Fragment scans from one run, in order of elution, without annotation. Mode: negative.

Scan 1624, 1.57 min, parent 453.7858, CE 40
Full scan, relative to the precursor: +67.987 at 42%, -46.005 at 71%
51.2011/0.43
52.1230/0.37
59.8020/0.46
62.4836/0.40
68.8821/0.43
78.9326/0.41
221.5459/1.00
221.5716/0.93
238.6396/0.47
307.8522/0.46

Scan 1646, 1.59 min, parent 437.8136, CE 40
147.0701/0.33
269.2118/1.00
296.3570/0.41

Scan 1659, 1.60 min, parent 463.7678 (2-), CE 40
218.4586/0.08
218.4980/0.18
224.8498/0.10
267.2328/1.00
272.2129/0.06
283.8022/0.12
455.0952/0.08
579.3962/0.08
672.9729/0.07
881.4958/0.07

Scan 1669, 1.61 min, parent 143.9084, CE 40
99.9247/0.08
100.9322/0.13
115.9194/1.00
133.1001/0.04

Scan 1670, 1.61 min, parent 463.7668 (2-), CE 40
78.9580/0.10
127.0460/0.10
141.0685/0.10
218.4643/0.12
218.5080/0.24
224.8477/0.16
267.2325/1.00
279.7719/0.10
283.7993/0.21
546.1176/0.10

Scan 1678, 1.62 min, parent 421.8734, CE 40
78.9579/0.18
146.9379/0.16
152.9945/0.20
183.9580/0.13
186.8941/0.12
219.0127/1.00
253.2182/0.40
263.8651/0.28
275.7647/0.13
307.8559/0.33

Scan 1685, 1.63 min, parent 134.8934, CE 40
75.0077/0.01
92.0492/0.01
99.9245/0.04
117.9171/0.01
134.8935/1.00

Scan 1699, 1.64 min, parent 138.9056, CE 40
68.9969/0.25
94.9158/0.45
110.8945/1.00
111.0074/0.60

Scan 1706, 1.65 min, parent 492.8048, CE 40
117.0659/0.56
120.9439/0.59
205.0664/0.60
230.8985/0.57
267.2304/1.00
268.8504/0.79
356.8339/0.86

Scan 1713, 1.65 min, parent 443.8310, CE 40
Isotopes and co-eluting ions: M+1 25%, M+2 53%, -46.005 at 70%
51.9208/0.44
307.8572/1.00
356.4077/0.54
371.9708/0.51
393.4247/0.50
397.3738/0.49

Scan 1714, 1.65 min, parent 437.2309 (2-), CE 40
78.9579/0.45
120.8522/0.32
152.8593/0.33
169.3178/0.40
218.6996/0.70
224.8388/0.51
224.8606/0.49
269.2126/1.00
380.4932/0.32
437.2300/0.65

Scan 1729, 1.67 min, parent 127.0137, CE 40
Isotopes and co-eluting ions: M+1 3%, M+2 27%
85.0280/0.06
86.0234/0.11
99.0077/0.10
100.0392/0.11
127.0135/1.00

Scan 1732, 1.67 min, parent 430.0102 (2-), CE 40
78.9577/1.00
221.3098/0.31
221.3345/0.30
447.1672/0.13
749.0413/0.13

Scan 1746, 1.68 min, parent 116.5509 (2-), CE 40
99.9245/1.00

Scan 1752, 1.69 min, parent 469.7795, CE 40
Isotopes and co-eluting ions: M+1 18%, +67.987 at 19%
73.0624/0.19
220.0430/0.55
220.0690/1.00
285.1467/0.25
395.9908/0.22

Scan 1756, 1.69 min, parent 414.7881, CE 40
90.0279/0.14
99.9240/0.16
198.0152/0.13
219.0234/1.00
258.8227/0.31
302.8115/0.27
346.8019/0.27

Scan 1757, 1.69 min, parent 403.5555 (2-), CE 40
78.9579/0.47
96.0079/0.15
134.0464/0.17
141.5379/0.14
152.9955/0.14
161.5488/0.15
220.5278/0.71
266.3322/0.14
267.2327/1.00
358.3927/0.15

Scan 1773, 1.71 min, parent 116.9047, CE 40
99.9246/1.00
100.9247/0.09
116.9047/0.07
116.9065/0.07

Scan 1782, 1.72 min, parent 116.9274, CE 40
99.9246/0.18
100.9247/0.02
116.9276/1.00

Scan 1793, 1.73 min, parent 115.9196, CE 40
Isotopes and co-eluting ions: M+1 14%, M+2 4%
99.9247/1.00
115.9197/0.78

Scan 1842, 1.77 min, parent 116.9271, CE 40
99.9246/0.18
100.9247/0.02
116.9276/1.00

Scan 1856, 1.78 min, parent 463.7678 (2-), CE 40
78.9578/0.10
103.5144/0.08
123.7106/0.09
142.8475/0.09
153.3385/0.09
220.6552/0.21
220.6809/0.26
223.0519/0.09
267.2327/1.00
283.8011/0.23

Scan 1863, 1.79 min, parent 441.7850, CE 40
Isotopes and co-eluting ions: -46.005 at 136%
56.8584/0.26
64.0573/0.28
66.0831/0.27
147.7943/0.23
221.5650/0.47
221.5907/1.00
283.8042/0.29

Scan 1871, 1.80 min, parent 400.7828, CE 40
114.9442/0.33
219.0255/1.00
219.0641/0.36
224.8333/0.53
224.8556/0.44

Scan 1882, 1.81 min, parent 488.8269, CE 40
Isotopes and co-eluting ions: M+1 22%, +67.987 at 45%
50.0780/0.27
102.9480/0.26
134.0464/0.32
146.9381/0.49
226.9903/0.24
254.2138/0.30
352.8542/1.00
485.2650/0.28

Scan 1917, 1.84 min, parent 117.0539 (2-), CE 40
99.9246/1.00
100.9249/0.08

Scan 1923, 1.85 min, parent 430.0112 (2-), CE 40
78.9579/0.89
100.5437/0.09
109.6257/0.09
158.4746/0.09
218.3308/1.00
342.7281/0.09
441.8553/0.09
480.6880/0.09
804.2071/0.11

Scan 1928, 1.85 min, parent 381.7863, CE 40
50.0233/0.43
99.9242/1.00
203.1847/0.42
297.8028/0.46

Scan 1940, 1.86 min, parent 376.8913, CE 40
50.9554/0.29
99.9245/1.00
219.2677/0.52
224.8482/0.39
241.1807/0.33
312.1678/0.33
363.9218/0.30

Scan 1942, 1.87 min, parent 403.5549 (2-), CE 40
69.1720/0.19
78.9579/0.58
134.0459/0.34
140.2113/0.18
195.6696/0.23
221.8320/0.56
267.2332/1.00
679.1254/0.25
719.4089/0.21
749.1289/0.18

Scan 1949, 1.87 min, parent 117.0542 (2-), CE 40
99.9245/1.00
100.9247/0.11
218.7229/0.06

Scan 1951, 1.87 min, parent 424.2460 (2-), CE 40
218.7749/0.17
218.8202/0.32
224.8617/0.40
227.2013/1.00
268.8512/0.61
328.8329/0.18
356.8297/0.54
424.2469/0.44
570.8746/0.19
784.4825/0.17

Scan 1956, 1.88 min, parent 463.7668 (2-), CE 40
110.6215/0.11
221.9015/0.41
267.2322/1.00
282.2904/0.11
283.8016/0.25
285.3500/0.12
395.7789/0.14
556.9014/0.11
582.5853/0.11
855.8264/0.12

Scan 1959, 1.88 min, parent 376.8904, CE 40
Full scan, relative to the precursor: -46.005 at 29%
80.0741/0.11
98.8815/0.12
99.9245/0.23
155.1208/0.12
158.0241/0.11
203.8651/0.15
219.0231/1.00
253.9784/0.14

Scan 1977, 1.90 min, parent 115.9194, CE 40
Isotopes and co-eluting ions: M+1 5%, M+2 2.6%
99.9247/1.00
115.9196/0.67

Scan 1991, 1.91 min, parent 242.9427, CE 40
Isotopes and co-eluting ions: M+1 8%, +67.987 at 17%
61.9870/0.08
68.9947/0.15
100.0599/0.07
112.9841/0.28
118.9649/0.19
122.8929/0.13
146.9599/0.72
174.9551/1.00
212.2090/0.06

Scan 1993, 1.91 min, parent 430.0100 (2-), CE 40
68.0184/0.13
72.9746/0.13
78.9578/0.97
145.0966/0.12
201.6790/0.16
219.1198/1.00
374.7624/0.13
496.3453/0.13
638.1544/0.14
646.1360/0.14

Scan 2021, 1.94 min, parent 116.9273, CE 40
99.9246/0.18
100.9247/0.01
116.9277/1.00

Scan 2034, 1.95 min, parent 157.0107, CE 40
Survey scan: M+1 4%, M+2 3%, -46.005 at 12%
89.0233/1.00

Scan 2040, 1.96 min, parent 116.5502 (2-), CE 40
99.9247/1.00
219.8944/0.04

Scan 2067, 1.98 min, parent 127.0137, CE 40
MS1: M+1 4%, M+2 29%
85.0282/0.05
86.0234/0.09
99.0075/0.06
100.0390/0.06
107.0557/0.04
127.0135/1.00

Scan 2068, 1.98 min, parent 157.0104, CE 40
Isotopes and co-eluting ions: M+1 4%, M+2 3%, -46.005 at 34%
69.0333/0.06
89.0232/1.00

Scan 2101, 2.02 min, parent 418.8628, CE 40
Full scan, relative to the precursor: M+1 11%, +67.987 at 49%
77.0032/0.15
108.1149/0.15
130.8876/0.42
174.8781/0.63
218.8680/0.34
220.1568/1.00
220.1827/0.30
280.8685/0.31

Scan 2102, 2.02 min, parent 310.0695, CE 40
78.9578/1.00
89.9246/0.30
90.9326/0.20
103.9188/0.38
152.9951/0.24
171.0058/0.30
174.9554/0.17
180.8730/0.20
197.8758/0.44
310.0695/0.69

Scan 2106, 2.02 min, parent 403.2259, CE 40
78.9581/0.81
99.9249/0.29
140.9635/0.34
267.2330/1.00
403.2240/0.29

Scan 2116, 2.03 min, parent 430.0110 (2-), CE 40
68.7929/0.13
71.0475/0.10
78.9578/1.00
96.7312/0.11
116.1548/0.11
161.0441/0.11
220.0007/0.80
351.1069/0.14
600.6663/0.14
657.1172/0.10

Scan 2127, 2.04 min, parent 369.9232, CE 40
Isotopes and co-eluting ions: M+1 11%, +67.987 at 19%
99.9247/0.27
103.9190/0.19
112.0158/0.15
118.1547/0.10
150.0455/0.09
152.1247/0.12
218.8205/1.00

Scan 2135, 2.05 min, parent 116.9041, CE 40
99.9246/1.00
100.9247/0.09
116.9066/0.07

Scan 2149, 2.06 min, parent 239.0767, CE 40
99.9246/0.27
103.9190/0.08
112.9841/0.05
115.9193/0.14
144.8701/0.08
163.8854/0.07
166.9097/0.08
181.8967/0.61
183.9122/1.00
201.9227/0.06

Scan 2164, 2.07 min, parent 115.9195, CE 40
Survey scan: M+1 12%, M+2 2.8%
99.9247/1.00
115.9197/0.94

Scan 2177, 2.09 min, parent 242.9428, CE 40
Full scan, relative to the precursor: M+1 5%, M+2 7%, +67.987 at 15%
50.9338/0.07
68.9947/0.10
111.8589/0.07
112.9844/0.19
118.9650/0.19
122.8928/0.13
134.8934/0.10
146.9599/0.88
174.9552/1.00

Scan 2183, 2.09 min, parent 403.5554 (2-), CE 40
56.0557/0.23
56.1669/0.19
78.9577/0.90
152.9944/0.24
184.9541/0.22
221.0741/0.64
267.2328/1.00
448.8482/0.19
547.4546/0.20
639.7150/0.19

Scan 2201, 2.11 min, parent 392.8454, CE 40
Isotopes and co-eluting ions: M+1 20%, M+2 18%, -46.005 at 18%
99.9246/0.19
100.0426/0.18
146.8826/0.19
147.1811/0.15
190.8728/0.25
219.0136/1.00
219.0407/0.22
274.1265/0.20
278.8508/0.36
373.9843/0.15

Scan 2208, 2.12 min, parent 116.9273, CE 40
99.9245/0.17
100.9248/0.02
116.9276/1.00

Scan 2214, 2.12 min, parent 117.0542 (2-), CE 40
99.9246/1.00
100.9246/0.10
219.8915/0.04

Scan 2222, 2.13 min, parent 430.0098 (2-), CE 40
78.9577/0.95
94.4186/0.12
104.6435/0.12
138.3174/0.13
168.7738/0.12
219.2796/1.00
303.4366/0.14
534.8566/0.14
601.1954/0.16
623.2552/0.13

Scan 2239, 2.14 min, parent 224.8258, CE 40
87.9241/0.47
92.9190/0.38
103.9187/0.40
113.0232/0.66
122.8929/0.82
123.9006/0.93
126.9040/0.70
136.9083/0.40
141.9113/1.00
178.8329/0.43

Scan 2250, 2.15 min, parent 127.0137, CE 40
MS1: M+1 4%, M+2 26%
71.0127/0.05
86.0232/0.07
99.0072/0.04
100.0390/0.07
127.0135/1.00

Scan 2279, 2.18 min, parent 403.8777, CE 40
78.9577/0.82
134.0458/0.27
208.0336/0.15
223.9954/0.32
243.8800/0.21
261.8920/0.25
267.2325/1.00
357.0998/0.15

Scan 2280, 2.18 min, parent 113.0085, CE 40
68.9947/1.00

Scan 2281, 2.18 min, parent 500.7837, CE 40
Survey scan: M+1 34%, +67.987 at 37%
111.0188/0.44
218.2019/0.78
218.2565/1.00
224.8352/0.53
224.8564/0.82

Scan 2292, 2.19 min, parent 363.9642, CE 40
78.9577/0.84
99.9245/0.72
100.9245/0.42
215.0672/0.37
222.1127/0.41
224.8523/0.63
227.2013/1.00
228.2052/0.46
318.9692/0.61
363.9663/0.62

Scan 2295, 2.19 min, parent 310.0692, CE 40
78.9578/1.00
89.9244/0.70
90.9319/0.33
103.9188/0.96
103.9402/0.24
118.9421/0.26
174.9549/0.33
180.8728/0.26
197.8752/0.68
310.0710/0.47

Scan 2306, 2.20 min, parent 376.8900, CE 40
76.0464/0.44
99.9249/1.00
103.9195/0.45
185.8168/0.49
219.2717/0.70
224.8492/0.91
266.1251/0.42
371.2241/0.71

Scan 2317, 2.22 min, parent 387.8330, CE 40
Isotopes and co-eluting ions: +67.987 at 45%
71.9969/0.55
99.9246/0.57
180.1384/0.66
212.0437/0.71
219.1585/1.00
224.8400/0.81
255.8299/0.72
295.2264/0.65
299.6977/0.67
358.7704/0.64

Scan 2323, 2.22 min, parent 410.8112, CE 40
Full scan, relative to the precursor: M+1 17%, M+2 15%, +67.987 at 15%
92.9185/0.41
106.9130/0.30
135.1549/0.35
136.9085/0.52
180.8978/0.52
183.1622/0.29
222.2514/0.56
222.2766/1.00
286.7140/0.38
342.8240/0.78

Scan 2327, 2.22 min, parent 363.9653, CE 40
78.9578/0.53
99.9244/0.37
103.9189/0.23
197.1983/0.21
203.9290/0.24
219.0019/1.00
219.0290/0.76
227.2004/0.22
242.0250/0.22

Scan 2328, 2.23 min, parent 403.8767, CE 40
78.9579/1.00
134.0458/0.17
152.9950/0.27
219.0043/0.22
224.8477/0.28
267.2329/0.87

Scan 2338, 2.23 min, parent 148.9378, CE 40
56.9626/0.52
120.9539/0.63
121.0280/1.00

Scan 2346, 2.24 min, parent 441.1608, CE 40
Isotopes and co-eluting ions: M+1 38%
50.8952/0.53
206.9205/0.57
224.8499/1.00
268.8510/0.55
325.9778/0.56
393.8805/0.65

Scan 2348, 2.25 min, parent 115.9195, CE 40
99.9247/1.00
115.9197/0.94

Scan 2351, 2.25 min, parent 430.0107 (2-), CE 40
74.5763/0.13
78.9578/1.00
167.6046/0.13
219.6658/0.57
219.6920/0.36
254.9441/0.14
294.5107/0.13
463.8628/0.15
541.7772/0.13
610.6521/0.16

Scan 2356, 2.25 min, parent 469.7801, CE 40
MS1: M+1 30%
110.5671/0.19
114.2382/0.22
166.5297/0.19
218.5963/1.00
218.6240/0.85
230.5035/0.19
250.3793/0.20
266.1168/0.20

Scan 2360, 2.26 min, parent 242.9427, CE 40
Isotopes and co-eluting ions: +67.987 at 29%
103.9191/0.06
110.0229/0.11
112.9851/0.09
116.9275/0.09
118.9650/0.19
122.8924/0.10
134.8938/0.06
146.9471/0.09
146.9598/0.71
174.9550/1.00

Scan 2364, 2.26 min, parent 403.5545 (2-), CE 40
59.8854/0.13
73.0767/0.13
78.9579/0.62
99.9244/0.15
143.7821/0.14
197.4277/0.14
219.7689/0.61
219.7948/0.26
267.2321/1.00
648.9310/0.16

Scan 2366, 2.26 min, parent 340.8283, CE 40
51.4444/0.16
52.9627/0.17
125.6399/0.20
127.4234/0.18
130.9611/0.19
218.4940/1.00
218.5212/0.80
303.4406/0.18

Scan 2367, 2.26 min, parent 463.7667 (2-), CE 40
67.0443/0.09
138.1582/0.10
182.3464/0.12
219.5452/0.63
267.2330/1.00
283.8005/0.18
303.4462/0.11
362.6783/0.09
631.2836/0.11
908.3885/0.11

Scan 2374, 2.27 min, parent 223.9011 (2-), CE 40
54.2561/0.21
58.2088/0.24
103.9191/0.24
113.0237/0.22
120.8967/0.32
121.9061/0.36
126.9036/0.26
139.9161/0.37
178.9003/0.22
220.9329/1.00

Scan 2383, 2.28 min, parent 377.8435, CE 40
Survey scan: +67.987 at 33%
99.9243/0.29
103.9187/0.35
218.8115/1.00
218.8389/1.00
361.2795/0.24

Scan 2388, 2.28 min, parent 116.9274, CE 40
99.9245/0.17
100.9247/0.02
116.9276/1.00

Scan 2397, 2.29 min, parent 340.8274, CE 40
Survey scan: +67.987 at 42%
74.6306/0.51
108.5986/0.61
133.7079/0.51
219.7286/0.71
224.8367/0.71
224.8586/1.00
330.2025/0.66

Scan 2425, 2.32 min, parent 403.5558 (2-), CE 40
78.9577/0.75
127.8256/0.14
152.9947/0.24
201.3783/0.14
219.6873/1.00
267.2332/1.00
303.4581/0.17
333.9687/0.16
466.0195/0.16
576.3851/0.14

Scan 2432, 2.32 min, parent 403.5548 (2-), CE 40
78.9577/0.94
99.9237/0.17
104.9539/0.16
134.0455/0.17
221.2868/0.66
233.6076/0.16
267.2325/1.00
276.4724/0.18
728.1488/0.18

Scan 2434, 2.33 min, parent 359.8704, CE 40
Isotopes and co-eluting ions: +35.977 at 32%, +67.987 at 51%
51.0779/0.82
53.9789/0.75
118.1438/0.81
233.8770/1.00

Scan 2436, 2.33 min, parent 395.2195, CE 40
64.9210/0.35
99.9246/0.41
102.9471/0.34
120.9383/0.34
143.9044/0.30
190.9271/0.32
221.8258/0.68
221.8520/0.94
227.2012/1.00
241.1462/0.30

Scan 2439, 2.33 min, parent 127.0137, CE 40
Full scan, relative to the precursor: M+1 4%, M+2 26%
82.9883/0.05
86.0235/0.07
99.0071/0.05
100.0389/0.06
127.0135/1.00

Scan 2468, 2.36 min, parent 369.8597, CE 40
50.7857/0.19
51.5492/0.17
52.1051/0.19
87.2775/0.18
137.0063/0.21
145.0807/0.20
221.4639/1.00
225.5252/0.19
229.3855/0.21
301.8051/0.28

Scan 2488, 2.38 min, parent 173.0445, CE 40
75.0075/0.44
99.9245/1.00
100.9325/0.06
100.9436/0.06
111.0804/0.10
115.9194/0.71
116.9274/0.58
128.8770/0.45
154.9462/0.21

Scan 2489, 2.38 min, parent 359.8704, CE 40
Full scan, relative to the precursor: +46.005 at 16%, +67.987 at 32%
88.0220/0.68
92.9859/0.77
128.0358/0.69
222.0682/0.79
255.8260/0.89
263.8703/0.93
275.8506/1.00
332.3441/0.73

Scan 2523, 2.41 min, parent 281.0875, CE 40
103.9190/1.00
115.9196/0.48
130.8876/0.47
134.8936/0.88
150.0410/0.74
160.8414/0.41
164.9307/0.44
174.8772/0.48
224.8429/0.81
235.9457/0.45

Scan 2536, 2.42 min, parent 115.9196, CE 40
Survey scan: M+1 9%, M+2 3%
99.9247/1.00
115.9197/1.00

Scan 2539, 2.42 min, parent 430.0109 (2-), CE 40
62.7055/0.12
66.8020/0.10
78.9577/1.00
112.3055/0.12
116.6332/0.12
122.0411/0.12
168.2040/0.12
221.6189/0.45
225.4811/0.11

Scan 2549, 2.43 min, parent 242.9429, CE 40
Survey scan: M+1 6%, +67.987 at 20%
116.9275/0.06
118.9649/0.13
122.8932/0.09
143.1721/0.06
146.9600/0.68
174.9551/1.00
224.0862/0.12

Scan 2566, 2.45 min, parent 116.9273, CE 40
99.9246/0.17
100.9248/0.02
116.9277/1.00

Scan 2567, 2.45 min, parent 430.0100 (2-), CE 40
62.0143/0.11
73.5546/0.11
78.9578/1.00
87.6410/0.11
118.7998/0.10
188.9686/0.12
221.6038/0.45

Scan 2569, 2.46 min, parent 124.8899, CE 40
86.2562/0.26
93.4197/0.30
107.7750/0.21
124.8912/1.00

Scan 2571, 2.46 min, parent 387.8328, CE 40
70.0852/0.15
99.9244/0.27
219.9966/1.00
235.2771/0.17
313.3013/0.18

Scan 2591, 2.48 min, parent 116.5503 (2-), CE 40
99.9246/1.00

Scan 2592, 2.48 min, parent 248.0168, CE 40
103.9188/0.49
112.9843/0.50
136.0389/0.96
179.9352/0.60
180.0293/0.69
181.8962/1.00
201.8789/0.58
220.1983/0.67
220.2258/0.87
229.8733/0.58

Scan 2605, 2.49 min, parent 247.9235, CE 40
87.9241/0.24
99.9244/0.21
103.9187/0.25
136.0392/0.51
180.0293/0.37
180.0658/0.21
181.8965/0.51
201.8781/0.27
218.8281/1.00
229.8737/0.27

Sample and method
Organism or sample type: Edwardsiella tarda
Mass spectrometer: Agilent 6470A
Preparation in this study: Cells grown in M9 with or without Arg for 5 h, quenched in cold methanol, extracted with methanol, dried, redissolved in 80% methanol; Vanquish UHPLC with C18 column, Orbitrap MS, Compound Discoverer.
Material: Bacterial cells
Medium: M9 minimal medium
Strain: ATCC 15947
Time: 5 h
Treatment: control (no arginine)
Data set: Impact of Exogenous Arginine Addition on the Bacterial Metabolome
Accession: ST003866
